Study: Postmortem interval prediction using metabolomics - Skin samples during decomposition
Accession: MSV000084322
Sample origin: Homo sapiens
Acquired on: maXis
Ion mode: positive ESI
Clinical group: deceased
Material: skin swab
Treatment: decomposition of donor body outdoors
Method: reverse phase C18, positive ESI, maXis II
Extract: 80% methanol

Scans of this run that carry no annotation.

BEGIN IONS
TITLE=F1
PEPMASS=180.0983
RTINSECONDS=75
180.101 100
105.071 40
134.090 29
157.979 26
157.090 26
141.947 17
END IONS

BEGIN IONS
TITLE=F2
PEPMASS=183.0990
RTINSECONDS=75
183.096 100
159.957 20
91.052 16
139.102 10
154.998 9
136.913 9
93.059 7
141.933 7
83.088 7
159.926 6
END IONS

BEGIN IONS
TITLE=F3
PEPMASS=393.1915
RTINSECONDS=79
233.076 100
263.190 14
149.063 12
179.051 11
189.120 11
188.032 10
234.061 10
234.085 10
391.196 10
327.157 9
270.095 8
143.111 8
183.085 8
225.110 7
294.052 7
380.918 7
233.036 7
262.865 6
205.993 6
370.321 5
235.750 4
365.333 3
END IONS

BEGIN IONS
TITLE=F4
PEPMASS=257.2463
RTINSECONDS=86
257.244 100
239.152 41
215.132 34
198.002 28
197.006 23
240.155 22
210.036 20
154.127 19
220.196 18
240.090 17
242.109 17
211.051 14
107.029 13
223.103 5
END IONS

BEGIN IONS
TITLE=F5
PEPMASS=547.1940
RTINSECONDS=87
337.106 100
338.111 27
233.080 16
234.076 10
337.029 9
339.123 6
339.215 4
336.989 3
231.174 3
166.936 2
460.170 2
330.181 2
336.957 2
234.038 2
439.063 2
END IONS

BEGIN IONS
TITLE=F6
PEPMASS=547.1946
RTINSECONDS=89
337.106 100
338.103 26
233.073 17
337.013 6
173.069 2
245.923 2
205.136 2
411.016 2
339.136 2
END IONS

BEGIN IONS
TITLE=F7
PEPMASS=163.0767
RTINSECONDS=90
105.032 100
105.931 40
END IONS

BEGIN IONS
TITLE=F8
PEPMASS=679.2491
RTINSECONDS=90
365.136 100
337.107 47
366.142 25
338.106 13
365.047 4
336.993 3
367.134 2
365.017 2
END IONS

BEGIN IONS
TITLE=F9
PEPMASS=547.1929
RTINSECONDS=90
337.104 100
338.113 20
233.077 11
339.110 4
338.044 2
234.078 2
END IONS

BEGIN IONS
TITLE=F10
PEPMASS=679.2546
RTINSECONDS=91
365.136 100
337.104 48
366.138 22
338.115 12
367.138 3
365.024 3
END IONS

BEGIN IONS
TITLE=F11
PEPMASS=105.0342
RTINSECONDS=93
105.034 100
95.038 18
END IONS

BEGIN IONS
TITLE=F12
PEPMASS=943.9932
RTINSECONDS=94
944.005 100
519.980 14
338.105 13
575.106 13
786.718 12
596.642 12
687.155 10
480.431 9
738.931 9
682.226 8
756.432 7
904.003 6
493.231 6
711.732 6
832.260 6
512.918 6
223.061 5
365.150 5
627.252 5
425.931 4
812.036 3
END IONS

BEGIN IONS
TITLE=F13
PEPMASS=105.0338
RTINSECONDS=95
105.033 100
105.067 25
105.009 24
105.230 3
END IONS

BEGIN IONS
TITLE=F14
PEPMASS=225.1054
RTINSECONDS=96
107.049 100
207.101 27
76.035 25
107.079 23
223.029 22
149.066 20
161.102 16
107.110 12
191.182 9
END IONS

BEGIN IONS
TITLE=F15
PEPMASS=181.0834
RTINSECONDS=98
181.082 100
164.106 5
137.134 3
112.954 3
86.084 3
87.948 3
177.173 3
97.968 3
84.964 3
163.064 3
159.941 2
162.093 2
123.052 2
163.111 2
157.974 2
105.037 1
END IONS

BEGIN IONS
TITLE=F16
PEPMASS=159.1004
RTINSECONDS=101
141.091 100
159.104 54
101.051 51
109.116 45
142.063 45
115.114 43
130.087 43
98.088 39
137.093 37
142.085 37
99.078 32
113.098 32
124.080 30
105.027 30
148.111 29
END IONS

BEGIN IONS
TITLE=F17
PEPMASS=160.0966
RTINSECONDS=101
144.084 100
115.114 46
148.126 22
113.951 21
116.088 19
130.068 16
146.961 14
141.092 5
END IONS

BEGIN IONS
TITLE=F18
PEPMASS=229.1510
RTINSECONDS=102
116.069 100
103.074 69
149.048 65
105.037 64
168.071 52
174.131 49
214.135 48
86.095 46
183.108 34
211.094 32
204.939 31
END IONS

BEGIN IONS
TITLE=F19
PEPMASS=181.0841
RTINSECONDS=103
181.082 100
159.970 27
85.089 15
123.041 10
164.030 10
141.957 9
141.024 8
116.950 7
171.033 5
END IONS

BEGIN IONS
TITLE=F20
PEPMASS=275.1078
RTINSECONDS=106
253.051 100
148.057 63
223.045 57
218.105 45
192.128 44
230.146 43
229.153 42
174.898 38
END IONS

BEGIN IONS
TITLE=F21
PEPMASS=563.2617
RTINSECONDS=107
249.160 100
250.163 36
337.108 15
365.138 10
249.097 9
338.103 8
249.058 7
352.163 7
274.979 6
251.162 6
325.180 6
223.096 5
247.078 5
233.087 5
263.235 5
250.121 5
331.022 5
300.080 5
229.124 4
248.115 4
144.055 4
361.707 4
561.181 4
312.185 4
414.234 4
231.061 4
339.042 4
548.170 4
END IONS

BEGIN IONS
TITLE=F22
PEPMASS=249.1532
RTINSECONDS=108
249.155 100
209.121 17
166.052 13
81.999 13
133.103 12
212.128 10
231.121 10
198.018 10
184.131 9
184.063 9
205.129 9
196.988 8
227.135 2
END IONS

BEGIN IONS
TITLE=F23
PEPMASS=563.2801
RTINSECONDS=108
249.157 100
337.107 23
365.136 17
250.161 12
163.038 7
351.201 6
387.182 6
338.108 5
345.062 5
248.102 5
248.991 5
251.108 5
248.142 5
366.111 5
334.138 4
190.044 4
261.093 4
261.070 4
319.015 4
250.098 4
249.048 3
541.246 3
520.182 3
116.118 3
561.096 3
435.241 3
465.136 3
450.995 2
END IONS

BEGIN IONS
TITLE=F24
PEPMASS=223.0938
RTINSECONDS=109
223.093 100
126.095 10
134.100 10
131.049 9
216.952 8
107.015 8
205.115 7
107.046 7
187.036 6
218.871 5
186.035 5
163.024 5
197.043 2
END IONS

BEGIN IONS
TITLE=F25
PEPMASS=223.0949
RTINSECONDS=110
223.092 100
131.041 17
107.044 16
167.186 13
99.007 12
121.070 10
206.074 9
END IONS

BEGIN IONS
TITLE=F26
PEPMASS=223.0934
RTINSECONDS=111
223.090 100
219.035 9
121.049 8
121.065 7
177.088 6
130.086 5
192.014 5
205.122 4
127.095 2
191.929 2
189.210 2
END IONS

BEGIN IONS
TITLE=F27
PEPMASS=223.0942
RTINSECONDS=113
223.093 100
121.063 8
158.150 6
164.107 5
208.129 4
164.010 3
165.063 3
127.003 3
159.975 3
187.060 3
163.071 2
164.049 2
164.071 2
126.017 1
END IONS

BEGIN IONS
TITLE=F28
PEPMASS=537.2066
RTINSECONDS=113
337.103 100
338.108 34
225.077 11
207.050 7
185.135 7
239.177 6
225.108 6
244.152 6
303.097 6
365.135 5
467.030 5
194.120 5
223.148 5
386.147 5
339.117 5
339.149 5
145.050 4
224.093 4
257.217 4
537.214 4
325.159 4
325.184 4
458.146 4
149.054 4
277.140 4
290.058 4
361.201 4
366.144 4
END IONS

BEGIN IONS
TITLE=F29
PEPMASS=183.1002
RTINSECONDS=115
183.099 100
159.972 25
165.096 25
165.075 22
137.097 18
113.967 15
127.075 11
119.081 11
120.949 11
123.046 10
123.121 9
133.009 9
91.055 9
90.938 9
94.079 8
165.037 8
166.091 8
126.061 8
108.092 8
123.064 7
81.069 7
141.956 7
138.104 6
END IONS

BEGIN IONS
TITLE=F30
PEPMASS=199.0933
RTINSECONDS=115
199.096 100
106.038 27
140.102 21
93.072 19
158.962 19
163.072 14
107.043 11
160.980 11
163.109 5
183.093 5
END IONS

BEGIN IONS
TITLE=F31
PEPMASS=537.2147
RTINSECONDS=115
337.104 100
225.111 17
338.099 11
365.122 6
200.108 5
339.078 5
300.980 4
241.044 3
338.213 3
245.042 3
220.142 3
123.045 3
410.137 3
165.130 3
281.056 3
417.099 3
325.125 3
366.139 3
383.158 3
199.109 2
335.048 2
160.090 2
166.082 2
266.038 2
325.163 2
183.131 2
294.120 2
404.037 2
END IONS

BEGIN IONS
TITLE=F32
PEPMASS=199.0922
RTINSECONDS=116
199.095 100
165.066 21
159.127 19
166.062 18
121.074 16
197.117 14
195.108 13
139.151 12
109.103 11
105.032 11
181.092 11
139.114 10
174.967 8
END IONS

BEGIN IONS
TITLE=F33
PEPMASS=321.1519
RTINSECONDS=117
321.152 100
303.141 53
210.090 20
319.174 16
248.993 14
319.112 13
136.060 12
206.073 12
275.152 11
146.969 11
213.090 8
167.021 8
259.131 4
306.166 4
END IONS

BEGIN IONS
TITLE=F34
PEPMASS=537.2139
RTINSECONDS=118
337.106 100
337.047 14
225.109 14
338.110 11
339.046 5
223.093 4
223.133 4
335.189 4
149.069 4
165.185 4
477.257 4
328.204 3
365.141 3
292.160 3
301.106 3
224.136 3
256.109 3
170.075 3
338.048 3
344.139 3
273.046 3
299.112 3
339.117 3
102.022 3
163.082 3
189.088 3
181.071 2
317.082 2
END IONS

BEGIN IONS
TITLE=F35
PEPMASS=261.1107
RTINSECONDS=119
242.197 100
188.078 79
228.062 79
132.050 70
145.063 63
191.063 63
198.925 60
227.157 60
189.128 57
206.080 50
156.105 48
186.139 44
186.084 40
203.140 39
181.052 38
259.085 32
188.135 22
END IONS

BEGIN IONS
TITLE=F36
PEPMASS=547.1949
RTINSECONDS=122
337.103 100
338.106 22
233.079 12
338.075 11
190.140 6
291.086 5
339.081 5
134.098 4
544.241 4
214.078 4
201.094 3
115.962 3
303.089 3
139.023 3
193.019 3
245.928 3
521.193 3
285.013 3
172.088 2
233.122 2
336.990 2
453.887 2
365.136 2
375.119 2
113.965 2
345.227 2
252.950 2
513.129 2
END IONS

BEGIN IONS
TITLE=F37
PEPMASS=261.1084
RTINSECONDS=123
146.043 100
214.071 93
189.006 84
184.086 79
86.096 78
233.038 75
242.162 72
160.023 71
197.045 62
259.045 21
END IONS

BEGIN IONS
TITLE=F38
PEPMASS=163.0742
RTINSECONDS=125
163.073 100
105.034 34
155.039 10
105.072 9
116.031 8
END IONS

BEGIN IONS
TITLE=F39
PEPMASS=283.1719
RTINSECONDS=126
133.087 100
177.112 31
139.110 29
89.063 24
167.150 23
265.237 21
105.032 20
179.109 18
93.071 18
89.053 17
195.171 17
161.000 16
134.092 16
111.080 16
209.193 16
197.128 15
178.111 15
228.144 15
265.167 14
159.082 14
227.204 14
241.041 14
241.229 14
168.142 14
189.078 13
281.144 13
165.155 12
133.034 12
END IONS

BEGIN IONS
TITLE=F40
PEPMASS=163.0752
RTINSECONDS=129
163.077 100
105.035 34
106.036 15
120.082 5
END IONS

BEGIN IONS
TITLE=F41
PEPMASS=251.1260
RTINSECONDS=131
162.039 100
211.061 95
198.071 85
234.111 85
130.083 77
195.140 76
122.029 70
168.060 55
198.092 48
249.071 48
164.108 45
222.968 44
158.136 42
196.976 42
119.086 20
END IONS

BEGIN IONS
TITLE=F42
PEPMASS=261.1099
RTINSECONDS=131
261.111 100
146.046 12
93.070 7
227.139 6
120.080 6
201.103 6
87.097 5
211.031 4
116.052 4
139.106 4
217.066 4
243.131 4
216.167 4
183.091 3
165.046 3
126.014 3
259.165 3
181.033 3
153.080 3
256.139 3
125.985 3
183.140 2
193.012 2
242.174 1
END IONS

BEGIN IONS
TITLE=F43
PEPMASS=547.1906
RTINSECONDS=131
337.102 100
338.107 22
233.078 15
336.992 4
234.074 4
365.125 4
507.977 2
228.993 2
232.980 2
229.094 2
234.179 2
452.061 2
END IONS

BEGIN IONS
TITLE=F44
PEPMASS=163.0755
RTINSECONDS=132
163.073 100
105.033 19
106.038 9
120.084 8
END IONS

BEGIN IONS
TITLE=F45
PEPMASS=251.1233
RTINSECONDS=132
251.124 100
105.033 8
193.077 8
173.128 7
197.084 7
149.100 6
169.092 6
221.031 5
111.056 5
235.097 5
216.026 4
242.111 3
247.034 3
174.816 2
85.035 2
END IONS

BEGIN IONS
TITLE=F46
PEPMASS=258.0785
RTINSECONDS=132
126.021 100
200.991 38
127.071 24
220.973 24
253.064 23
123.042 22
105.030 21
117.081 20
212.105 20
167.051 19
105.044 17
241.012 15
105.071 15
127.020 15
256.266 13
240.175 13
239.013 12
194.054 10
163.870 7
189.020 7
241.788 6
END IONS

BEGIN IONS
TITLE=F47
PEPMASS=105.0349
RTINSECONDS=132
105.035 100
105.073 14
104.107 11
105.059 8
END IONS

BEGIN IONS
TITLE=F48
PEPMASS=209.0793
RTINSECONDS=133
149.060 100
114.084 31
177.092 30
167.065 23
105.036 20
178.057 20
190.075 19
109.099 16
149.030 12
183.105 6
END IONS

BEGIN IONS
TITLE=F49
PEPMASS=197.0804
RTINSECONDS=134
197.083 100
179.073 30
151.026 29
105.035 16
179.104 13
184.073 10
181.079 9
123.034 9
125.052 7
147.051 7
133.097 6
181.132 3
END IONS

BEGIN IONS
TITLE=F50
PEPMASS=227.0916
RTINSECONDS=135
105.037 100
149.057 94
167.063 94
178.057 69
211.096 66
181.117 58
181.083 55
209.088 53
152.140 44
184.098 42
217.155 42
150.066 41
163.117 41
211.072 41
195.063 40
169.031 37
193.125 36
166.055 31
164.050 22
END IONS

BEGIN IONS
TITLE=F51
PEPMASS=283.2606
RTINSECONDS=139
265.259 100
195.176 70
247.235 63
280.073 59
111.073 44
97.068 42
265.207 38
266.160 37
148.046 36
227.984 36
121.110 34
271.088 33
125.124 32
170.069 32
163.150 31
165.171 31
105.038 31
132.052 29
267.155 28
125.095 28
267.062 28
135.120 27
149.060 26
181.078 26
185.094 26
213.188 25
266.242 25
143.107 25
END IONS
